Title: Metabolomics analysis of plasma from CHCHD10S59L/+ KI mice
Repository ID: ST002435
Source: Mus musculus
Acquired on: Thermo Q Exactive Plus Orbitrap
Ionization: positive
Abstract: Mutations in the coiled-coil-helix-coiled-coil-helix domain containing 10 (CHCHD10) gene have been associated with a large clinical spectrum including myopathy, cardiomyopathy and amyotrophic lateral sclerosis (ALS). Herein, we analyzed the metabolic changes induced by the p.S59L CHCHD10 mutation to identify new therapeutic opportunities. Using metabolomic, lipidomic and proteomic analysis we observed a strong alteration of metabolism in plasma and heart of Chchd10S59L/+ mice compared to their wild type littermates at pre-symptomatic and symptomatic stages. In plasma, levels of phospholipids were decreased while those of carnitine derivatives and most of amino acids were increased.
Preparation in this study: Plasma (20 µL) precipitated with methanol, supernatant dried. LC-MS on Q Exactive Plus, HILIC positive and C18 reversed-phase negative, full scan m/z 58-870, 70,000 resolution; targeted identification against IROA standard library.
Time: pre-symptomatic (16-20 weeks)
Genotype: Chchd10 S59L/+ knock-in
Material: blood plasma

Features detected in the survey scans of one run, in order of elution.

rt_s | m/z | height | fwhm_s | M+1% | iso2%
117 | 134.060 | 6.4e5 | 2 | - | -
117 | 139.039 | 5.3e5 | 1 | - | -
117 | 121.029 | 3.8e5 | 2 | - | -
117 | 154.061 | 3.8e5 | 1 | - | -
117 | 162.055 | 3.3e5 | 5 | - | -
117 | 191.107 | 2.4e6 | 4 | 13 | -
117 | 263.103 | 2.4e6 | 3 | 20 | -
117 | 102.067 | 1.7e6 | 5 | - | -
117 | 185.165 | 1.1e6 | 5 | - | -
117 | 402.133 | 9.0e5 | 4 | 21 | 38
117 | 309.218 | 7.3e5 | 3 | 18 | -
117 | 138.055 | 5.3e5 | 5 | - | -
117 | 168.139 | 4.1e5 | 5 | - | -
117 | 343.116 | 3.7e5 | 3 | - | -
117 | 320.138 | 2.5e6 | 3 | 13 | 32
117 | 172.097 | 2.5e6 | 4 | 8 | -
117 | 357.240 | 1.7e6 | 5 | 17 | -
117 | 236.092 | 1.6e6 | 4 | - | -
117 | 431.099 | 1.3e6 | 6 | - | -
117 | 327.229 | 8.6e5 | 6 | 23 | -
117 | 255.098 | 6.7e5 | 3 | 22 | -
117 | 228.171 | 5.7e5 | 4 | - | -
117 | 313.213 | 4.3e5 | 5 | - | -
117 | 319.203 | 4.1e5 | 7 | - | -
117 | 241.155 | 3.7e5 | 3 | - | -
117 | 375.323 | 3.4e5 | 4 | - | -
118 | 422.155 | 2.4e6 | 6 | 25 | -
118 | 434.268 | 8.4e5 | 2 | 26 | -
118 | 486.298 | 6.2e5 | 5 | 34 | -
118 | 341.245 | 4.9e5 | 13 | 30 | -
118 | 304.224 | 4.8e5 | 3 | - | -
118 | 340.233 | 4.7e5 | 7 | - | -
118 | 417.242 | 3.5e5 | 2 | - | -
118 | 274.188 | 3.4e5 | 2 | - | -
118 | 504.308 | 3.4e5 | 5 | 45 | -
118 | 340.261 | 4.9e5 | 7 | 23 | -
118 | 242.139 | 3.3e5 | 4 | - | -
119 | 339.229 | 2.2e6 | 9 | - | -
119 | 410.268 | 9.9e5 | 4 | 29 | -
119 | 154.098 | 6.7e5 | 6 | - | -
119 | 393.241 | 5.8e5 | 3 | 21 | -
119 | 245.078 | 4.4e5 | 4 | - | -
120 | 253.094 | 3.5e5 | 6 | - | -
120 | 231.171 | 1.3e6 | 6 | - | -
120 | 431.131 | 9.1e5 | 4 | - | -
120 | 329.244 | 4.4e5 | 8 | - | -
120 | 432.124 | 1.3e6 | 5 | 20 | -
121 | 186.113 | 3.3e5 | 5 | - | -
121 | 247.014 | 1.4e6 | 3 | 7 | -
121 | 321.218 | 8.0e5 | 12 | - | -
122 | 137.046 | 1.1e6 | 6 | - | -
122 | 285.084 | 7.6e5 | 4 | - | -
122 | 127.039 | 5.8e5 | 4 | - | -
122 | 245.150 | 3.4e5 | 4 | - | -
122 | 264.040 | 9.4e5 | 4 | - | -
122 | 476.350 | 5.3e5 | 11 | 31 | -
122 | 200.184 | 3.9e5 | 8 | - | -
122 | 531.311 | 3.3e5 | 5 | 32 | -
122 | 456.308 | 5.6e5 | 7 | - | -
122 | 173.118 | 8.3e5 | 11 | - | -
122 | 171.173 | 3.4e5 | 2 | - | -
123 | 133.076 | 5.2e5 | 13 | - | -
123 | 238.100 | 4.5e5 | 29 | - | -
123 | 291.244 | 3.3e5 | 9 | - | -
123 | 83.061 | 1.5e6 | 34 | - | -
123 | 236.084 | 7.3e5 | 6 | 18 | 41
123 | 227.176 | 7.0e5 | 6 | - | -
124 | 180.102 | 2.0e6 | 8 | - | -
124 | 108.081 | 3.2e5 | 10 | - | -
124 | 67.055 | 5.8e5 | 8 | - | -
124 | 259.130 | 5.0e5 | 5 | - | -
124 | 118.066 | 7.7e5 | 15 | 14 | -
124 | 110.105 | 5.5e5 | 9 | - | -
124 | 375.248 | 4.6e5 | 5 | 27 | -
124 | 655.501 | 4.2e5 | 5 | - | -
125 | 119.086 | 1.6e6 | 6 | 11 | -
125 | 240.171 | 1.1e6 | 8 | 14 | -
125 | 236.138 | 7.0e5 | 7 | - | -
125 | 461.109 | 4.6e5 | 6 | - | -
125 | 136.112 | 2.2e6 | 8 | - | -
125 | 427.304 | 1.3e6 | 6 | 25 | -
125 | 126.128 | 1.1e6 | 7 | - | -
125 | 198.132 | 1.1e6 | 8 | - | -
125 | 194.115 | 8.2e5 | 7 | 11 | -
125 | 152.107 | 5.6e5 | 7 | - | -
125 | 177.092 | 4.6e5 | 7 | - | -
125 | 498.290 | 2.0e6 | 8 | 31 | -
125 | 158.154 | 7.3e5 | 28 | - | -
125 | 212.129 | 5.6e5 | 6 | - | -
125 | 217.192 | 3.6e5 | 11 | - | -
126 | 172.147 | 9.6e5 | 7 | 12 | -
126 | 111.081 | 3.6e5 | 9 | - | -
126 | 240.079 | 1.9e6 | 10 | 15 | 29
126 | 336.229 | 1.1e6 | 9 | - | -
126 | 215.153 | 8.8e5 | 7 | - | -
126 | 325.213 | 4.1e5 | 15 | - | -
126 | 516.301 | 1.5e6 | 8 | 30 | -
126 | 254.148 | 1.2e6 | 7 | 12 | -
126 | 129.066 | 6.0e5 | 5 | - | -
126 | 462.269 | 5.9e5 | 7 | 33 | -
